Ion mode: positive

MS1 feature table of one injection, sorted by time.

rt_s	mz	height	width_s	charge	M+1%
954	712.625	2.6e1	4	-	-
954	689.584	2.1e1	4	-	-
955	576.511	8.1e1	21	-	-
955	662.609	6.3e1	5	-	-
955	650.601	6.0e1	6	-	-
955	525.480	3.8e1	7	-	-
955	561.479	2.7e1	3	-	-
955	521.448	1.8e1	3	-	-
955	813.449	6.0e1	6	-	-
955	621.575	5.0e1	5	-	-
955	572.487	3.0e1	5	-	-
955	498.472	3.0e1	11	-	-
955	706.665	2.9e1	3	-	-
955	113.021	2.8e1	5	-	-
955	544.458	2.6e1	8	-	-
956	562.492	5.1e1	4	-	-
956	551.493	4.4e1	10	-	-
956	595.549	4.2e1	4	-	-
956	686.603	3.2e1	4	1	61
956	611.580	3.0e1	5	-	-
956	556.538	2.9e1	5	-	-
956	656.556	3.4e1	10	-	-
956	696.623	2.5e1	4	-	-
956	182.188	2.1e1	6	-	-
956	570.438	2.0e1	3	-	-
956	740.650	1.7e1	5	-	-
957	441.289	7.5e1	5	-	-
957	646.582	6.8e1	15	-	-
957	538.491	5.8e1	4	-	-
957	702.618	3.8e1	3	-	-
957	627.502	2.2e1	5	-	-
957	681.654	1.7e1	6	-	-
957	577.507	4.3e1	8	-	-
957	614.511	4.0e1	9	-	-
957	112.522	2.8e1	12	-	-
957	665.625	2.8e1	5	-	-
957	720.671	2.8e1	9	-	-
957	113.018	2.5e1	13	-	-
957	673.587	2.4e1	5	-	-
957	569.365	2.2e1	5	-	-
